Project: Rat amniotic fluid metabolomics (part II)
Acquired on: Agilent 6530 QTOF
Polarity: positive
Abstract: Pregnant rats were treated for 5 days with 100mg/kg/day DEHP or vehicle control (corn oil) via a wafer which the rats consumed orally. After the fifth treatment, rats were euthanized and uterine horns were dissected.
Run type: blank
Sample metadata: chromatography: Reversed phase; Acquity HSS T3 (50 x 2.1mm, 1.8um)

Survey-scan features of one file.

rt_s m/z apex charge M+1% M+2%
1317 279.648 4.2e5 2 29 -
1317 539.313 1.2e5 2 61 -
1317 288.634 3.5e4 2 31 -
1317 798.978 2.9e4 2 91 -
1318 551.312 3.8e4 2 65 -
1318 544.340 3.6e5 1 30 6
1318 482.325 2.8e5 1 26 5
1318 291.647 1.3e5 2 32 -
1318 260.640 1.1e5 2 26 -
1318 478.293 6.7e4 1 25 6
1319 566.322 1.6e5 1 32 -
1319 504.307 1.5e5 1 26 -
1319 568.339 6.5e4 1 32 -
1319 590.322 3.4e4 1 37 -
1320 385.293 1.4e5 1 22 -
1320 502.294 8.6e4 1 28 -
1320 270.624 4.1e4 2 29 -
1320 526.295 3.6e4 1 33 -
1321 143.960 3.8e4 - - -
1321 184.986 3.6e4 - - -
1321 429.320 4.8e5 1 23 4
1322 321.241 1.5e5 1 19 -
1322 355.225 8.1e4 1 24 -
1322 265.148 4.2e4 1 18 -
1322 245.159 3.0e4 2 29 -
1323 473.347 3.9e5 1 25 5
1323 279.648 4.9e5 2 29 -
1323 517.373 1.8e5 1 28 6
1324 542.323 7.0e5 1 29 -
1324 539.314 3.3e5 2 60 -
1324 798.980 1.3e5 2 90 -
1324 288.634 4.2e4 - - -
1324 548.300 4.0e4 2 57 -
1325 520.342 3.5e6 1 31 6
1325 810.980 5.6e4 2 91 -
1325 544.341 9.1e5 1 30 6
1325 551.313 9.0e4 2 62 -
1326 568.341 1.5e5 1 32 -
1326 566.323 1.4e5 1 30 -
1326 561.398 5.8e4 1 30 -
1326 997.627 4.4e4 1 53 -
1326 563.315 3.2e4 2 57 -
1326 478.295 1.7e5 1 26 5
1327 502.295 1.1e5 1 28 5
1327 526.295 5.4e4 - - -
1327 786.979 3.7e4 2 85 -
1327 527.312 1.0e5 2 51 -
1328 496.341 2.1e6 1 28 5
1328 991.675 2.9e5 1 55 16
1328 762.979 5.9e4 2 82 -
1328 774.979 4.4e4 2 85 -
1328 518.324 5.1e5 1 26 -
1328 267.648 3.5e5 2 27 -
1328 515.314 1.6e5 2 58 -
1329 508.340 4.9e4 1 30 7
1330 323.255 2.9e4 1 20 -
1331 546.357 8.4e4 1 31 -
1331 568.339 7.3e4 1 33 -
1331 292.655 4.6e4 2 34 -
1332 125.986 3.4e5 1 4 1
1332 84.960 1.2e5 1 2 -
1332 143.959 4.5e4 - - -
1332 184.985 4.3e4 1 9 38
1332 321.241 3.8e4 1 21 -
1333 267.648 5.0e5 2 27 -
1333 570.356 3.9e4 1 31 -
1333 580.293 3.2e4 - - -
1333 276.635 3.1e4 2 27 -
1334 518.323 7.4e5 1 26 -
1334 515.313 3.5e5 2 55 -
1334 762.978 1.9e5 2 85 -
1334 524.303 4.6e4 2 55 -
1335 496.341 4.3e6 1 29 5
1335 991.674 3.4e6 1 57 20
1337 454.293 3.1e4 1 25 -
1337 787.984 4.0e4 2 85 -
1338 267.648 3.7e5 2 27 -
1338 546.356 3.3e5 1 31 7
1338 540.320 8.0e4 2 59 -
1338 568.337 1.0e5 1 31 -
1338 292.655 6.8e4 2 37 -
1339 357.241 1.8e5 1 22 3
1339 317.248 4.8e4 1 24 -
1340 570.353 4.1e4 1 35 -
1340 592.337 3.0e4 1 36 -
1340 125.986 2.6e5 1 4 -
1340 84.960 9.4e4 - - -
1340 184.986 4.2e4 1 7 41
1341 349.216 5.5e4 - - -
1341 528.322 6.2e4 2 49 -
1342 281.157 1.3e5 - - -
1343 522.356 2.7e6 1 31 6
1343 544.337 7.0e5 1 30 -
1343 541.328 3.4e5 2 59 -
1343 802.001 1.4e5 2 87 -
1343 550.314 4.7e4 2 56 -
1343 480.309 1.0e5 1 26 6
1343 289.642 4.9e4 2 34 -
1343 520.309 4.3e4 2 57 -
1344 280.656 4.5e5 1 6 2
1345 535.329 4.3e4 2 60 -
1346 308.190 1.1e5 1 20 -
1346 367.189 7.2e4 1 22 43
1346 267.163 6.8e4 - - -
1346 520.321 4.7e4 1 26 -
1347 502.326 1.3e5 1 30 -
1347 481.348 9.7e4 1 22 5
1347 507.363 5.8e4 1 30 -
1347 438.299 5.1e4 1 30 6
1347 572.370 4.5e4 1 38 11
1347 594.351 3.1e4 1 41 -
1348 510.357 3.5e5 1 29 6
1348 532.339 2.5e5 - - -
1348 274.655 9.7e4 2 28 -
1348 377.267 8.2e4 1 24 6
1348 529.333 2.9e4 - - -
1349 413.767 4.1e4 2 55 -
1349 303.232 4.0e4 1 21 -
1349 415.283 3.5e4 1 28 -
1349 341.180 3.2e4 1 21 -
1350 317.180 1.8e5 1 18 -
1350 595.403 5.3e4 1 41 12
1350 159.093 4.2e4 2 19 -
1350 482.362 3.4e5 1 27 4
1350 504.343 2.3e5 1 31 -
1350 279.232 1.1e5 1 20 -
1350 399.769 7.5e4 2 45 -
1350 335.152 6.1e4 1 20 39
1350 260.657 4.9e4 2 29 -
1350 351.252 3.8e4 - - -
1351 548.370 9.2e4 1 36 10
1351 570.353 6.5e4 1 33 -
1351 509.379 4.6e4 - - -
1351 461.324 3.8e4 1 30 -
1351 293.663 3.5e4 2 29 -
1351 487.343 3.5e4 - - -
1352 489.355 8.9e4 1 30 29
1352 541.384 3.9e4 - - -
1352 506.357 3.4e4 - - -
1353 524.371 8.8e5 1 29 5
1353 546.353 5.4e5 - - -
1353 281.663 1.7e5 1 7 -
1353 543.345 7.5e4 2 59 -
1354 408.774 8.4e4 2 48 -
1354 352.180 6.4e4 1 21 38
1354 334.205 5.3e4 - - -
1354 293.179 1.5e5 1 18 3
1355 650.438 4.6e4 1 41 9
1355 704.446 4.6e4 1 45 12
1355 515.369 3.7e4 - - -
1356 508.376 2.3e5 1 36 9
1356 530.358 1.2e5 1 54 16
1356 282.279 7.9e4 1 21 -
1356 273.666 6.5e4 2 33 -
1356 269.227 1.3e5 1 22 -
1356 353.266 7.4e4 1 21 4
1356 304.261 6.1e4 - - -
1356 513.354 3.7e4 - - -
1356 559.393 2.8e4 1 40 -
1357 143.959 4.5e4 - - -
1358 281.664 3.5e5 2 28 -
1358 290.650 3.3e4 2 35 -
1358 552.331 4.1e4 2 58 -
1359 524.372 2.8e6 1 31 6
1359 482.326 4.6e4 1 26 -
1359 805.024 1.3e5 2 89 -
1360 543.344 2.9e5 2 60 -
1361 433.783 8.8e4 2 52 -
1361 445.783 4.7e4 2 53 -
1361 305.248 7.7e4 1 20 -
1361 343.195 4.2e4 - - -
1362 546.353 2.3e6 1 31 6
1362 379.283 2.0e5 1 22 -
1362 842.555 3.1e4 1 49 16
1362 535.397 1.0e5 1 38 -
1362 421.784 8.6e4 2 55 -
1362 513.355 7.8e4 1 32 -
1362 463.342 7.2e4 1 29 23
1362 509.379 4.9e4 1 32 -
1362 281.248 4.0e4 - - -
1362 556.369 3.8e4 - - -
1362 534.388 2.9e4 - - -
1362 531.364 2.8e4 1 39 -
1363 572.370 2.3e5 1 33 10
1363 599.435 1.5e5 1 39 11
1363 550.388 1.3e5 - - -
1363 559.396 7.0e4 1 42 -
1363 517.386 4.5e4 - - -
1363 557.378 3.7e4 1 40 -
1363 319.195 3.0e5 1 19 -
1363 337.168 9.9e4 1 20 38
1363 487.341 9.5e4 1 31 -
1363 539.385 3.8e4 1 39 -
1364 477.356 3.3e4 1 34 -
1366 408.309 2.2e5 1 24 3
1366 228.196 5.6e4 1 16 -
1367 125.986 1.9e5 1 4 -
1367 466.332 5.8e4 1 38 -
1367 508.376 4.9e4 1 33 -
1367 184.985 4.3e4 1 9 40
1367 84.960 6.9e4 - - -
1367 143.959 4.7e4 - - -
1368 538.395 4.3e4 - - -
1368 537.413 3.4e4 - - -
1368 289.193 3.2e4 2 32 -
1369 561.415 6.3e5 1 34 -
1369 577.393 6.0e4 1 36 -
1369 560.383 5.3e4 - - -
1369 485.299 4.8e4 1 30 -
1369 447.346 3.0e4 - - -
1369 563.430 5.7e5 1 33 8
1369 336.222 1.8e5 1 20 4
1369 489.356 1.3e5 1 31 -
1369 521.420 1.0e5 1 34 -
1369 395.222 9.6e4 1 22 39
1369 546.359 7.7e4 - - -
1369 579.400 3.8e4 1 36 16
1370 295.196 1.8e5 1 17 -
1370 510.394 1.7e5 1 30 6
1370 732.481 7.0e4 1 39 -
1370 551.436 6.7e4 1 36 -
1370 228.197 5.8e4 - - -
1370 678.472 4.7e4 1 40 12
1370 408.310 2.1e5 1 24 -
1370 532.376 2.0e5 1 38 -
1370 541.389 1.2e5 1 35 -
1370 589.444 6.3e4 1 43 -
1370 221.175 3.2e4 - - -
1370 635.480 3.2e4 1 41 -
1371 491.372 6.1e5 1 30 -
1371 535.398 6.7e4 - - -
1371 507.341 5.2e4 1 32 -
1372 125.986 1.6e5 - - -
1372 84.960 5.8e4 - - -
1372 143.959 3.6e4 - - -
1372 184.985 3.5e4 - - -
1374 615.461 5.4e5 1 39 -
1374 613.444 8.0e4 1 43 -
1374 631.438 6.4e4 1 40 -
1374 597.450 5.2e4 - - -
1374 493.379 4.1e4 1 20 -
1374 437.360 4.0e4 1 30 -
1374 575.462 3.2e4 - - -
1374 321.211 3.0e5 1 18 3
1374 603.466 1.5e5 1 39 -
1374 489.356 9.8e4 1 31 -
1374 362.237 8.2e4 1 23 -
1374 546.367 4.6e4 - - -
1374 558.394 3.6e4 - - -
1374 327.228 3.5e4 1 20 -
1374 536.406 3.3e4 - - -
1375 515.374 1.3e5 1 34 -
1375 471.348 1.1e5 1 29 -
1375 310.311 1.0e5 1 21 -
1375 380.211 9.5e4 1 23 40
1375 332.293 9.0e4 1 23 -
1375 543.402 7.0e4 1 38 -
1375 381.297 6.3e4 - - -
1375 545.417 4.3e4 - - -
1376 591.460 1.1e5 1 35 -
1376 587.429 3.6e4 1 40 -
1376 574.387 4.6e4 - - -
1376 465.391 4.6e4 1 33 -
1377 552.404 3.8e4 1 39 9
1377 517.387 1.3e5 1 33 -
1377 593.474 4.0e4 1 36 -
1379 473.360 3.7e4 1 32 -
1380 449.361 4.3e4 1 31 -
1381 595.488 5.1e4 1 39 -
1381 617.476 9.2e5 1 39 -
1381 633.446 8.1e4 1 39 -
1381 577.482 4.6e4 - - -
1382 317.224 2.9e4 2 39 -
1384 343.264 5.4e4 1 24 -
1384 365.246 3.4e4 - - -
1384 413.267 1.2e6 1 26 4
1384 803.544 1.1e6 1 55 16
1384 391.285 2.2e5 1 26 -
1384 436.343 4.3e4 1 33 6
1384 256.146 3.1e4 2 32 -
1386 798.564 3.6e4 1 50 16
1386 319.264 2.1e5 1 22 -
1386 519.403 1.5e5 1 32 -
1386 179.109 8.0e4 2 23 -
1388 167.109 9.1e4 2 20 -
1388 281.248 4.6e4 - - -
1388 187.622 2.8e4 2 29 -
1389 295.263 7.8e4 1 22 -
1389 635.456 7.7e4 1 39 15
1390 619.492 6.2e5 1 38 9
1390 323.226 1.8e5 1 19 3
1390 364.253 1.5e5 1 22 4
1390 597.451 1.2e5 1 38 -
1390 423.253 1.0e5 1 25 39
1390 607.497 6.9e4 1 37 -
1390 818.532 6.5e4 1 50 -
1390 545.418 5.4e4 1 39 -
1390 641.472 3.1e4 1 40 20
1391 812.541 6.3e4 1 45 16
1391 435.381 2.9e4 1 32 -
1393 796.548 1.8e5 1 49 -
1393 774.566 1.8e5 1 46 13
1393 406.759 7.4e4 2 48 -
1393 756.554 3.4e4 1 47 16
1393 583.257 2.7e5 1 37 16
1393 645.294 2.7e5 1 40 10
1393 613.268 1.6e5 1 48 14
1393 667.275 7.3e4 1 39 15
1393 581.241 6.6e4 1 38 -
1393 867.372 4.2e4 1 52 19
1393 605.238 4.2e4 1 38 -
1393 299.140 4.0e4 1 20 -
1393 583.756 3.5e4 - - -
1394 603.224 4.1e4 1 38 -
1394 360.326 4.4e5 1 22 3
1394 338.344 4.1e5 1 23 3
1394 675.678 5.5e4 1 49 11
1394 188.649 3.3e4 2 27 -
1395 647.512 3.6e4 1 40 -
1396 844.548 9.1e4 1 52 -
1396 430.758 3.3e4 2 54 -
1397 822.563 1.3e5 1 46 -
1397 820.547 1.3e5 1 47 -
1399 800.579 6.8e4 1 45 12
1399 175.622 6.0e4 2 20 -
1399 418.759 4.7e4 2 56 -
1399 419.765 3.8e4 2 47 -
1400 798.565 9.1e4 1 50 -
1400 673.529 9.8e4 1 39 11
1400 356.242 4.4e4 2 38 -
1402 846.562 4.6e4 1 47 -
1407 599.465 3.1e4 1 44 -
1408 84.960 1.0e5 - - -
1408 145.955 3.1e4 - - -
1408 99.970 2.8e4 - - -
1409 184.986 7.7e4 1 8 41
1410 125.986 2.9e5 1 4 -
1410 168.983 3.1e4 - - -
1410 143.959 8.2e4 - - -
1412 824.579 1.7e5 1 47 17
1412 485.361 1.1e5 1 31 7
1412 802.596 7.4e4 1 50 -
1412 420.774 6.9e4 2 50 -
1413 655.491 6.0e4 1 41 10
1414 872.577 3.6e4 1 56 -
1416 675.545 4.3e5 1 40 9
1416 694.515 8.0e4 2 86 -
1416 697.527 3.1e5 1 40 10
1416 357.250 2.8e5 2 41 -
1420 848.579 7.1e4 1 50 -
1420 850.593 5.0e4 1 42 24
1422 701.560 5.7e5 1 43 10
1422 370.258 2.6e5 2 44 -
1422 720.531 9.4e4 2 91 -
1422 379.244 4.5e4 2 42 -
1422 723.543 2.8e5 1 42 11
1426 848.579 6.8e4 1 48 -
1428 689.561 2.1e5 1 42 10
1428 711.543 2.1e5 1 43 10
1428 364.257 1.4e5 2 44 -
1429 469.366 3.0e5 1 32 6
1429 429.373 5.0e4 1 33 -
1429 727.571 4.2e4 1 48 13
1431 776.520 7.6e4 1 45 -
1431 754.536 7.2e4 1 44 13
1431 396.746 3.4e4 2 52 -
1432 722.555 4.1e4 - - -
1433 752.522 2.0e5 1 42 -
1433 730.539 1.6e5 1 45 12
1433 384.747 9.5e4 2 47 -
1435 826.536 3.1e4 1 58 23
1437 802.535 1.2e5 1 48 25
1437 409.754 4.8e4 2 50 -
1438 778.535 1.2e5 1 48 -
1438 397.754 6.4e4 2 53 -
1439 371.265 1.8e5 2 44 -
1439 757.556 6.8e4 1 31 9
1439 749.034 3.1e4 2 94 -
1439 725.558 1.9e5 1 44 -
1439 722.546 8.3e4 2 95 -
1441 703.576 1.1e6 1 46 11
1443 780.556 2.4e5 1 47 -
1443 761.036 3.2e4 2 94 -
1443 802.537 7.5e4 1 48 -
1444 409.754 4.5e4 2 49 -
1444 756.554 1.4e5 - - -
1444 778.536 6.9e4 1 45 -
1445 397.754 4.5e4 2 50 -
1445 828.550 9.9e4 1 52 18
1445 422.761 6.3e4 2 53 -
1445 728.522 2.8e4 - - -
1446 806.568 1.9e5 1 51 14
1446 706.540 6.0e4 1 42 11
1446 766.536 3.1e4 1 47 -
1447 744.553 6.8e4 1 46 13
1448 782.569 5.4e5 1 47 13
1448 410.762 1.2e5 2 50 -
1448 801.539 3.9e4 2 106 -
1448 804.551 2.0e5 1 48 -
1449 729.591 2.3e5 1 45 11
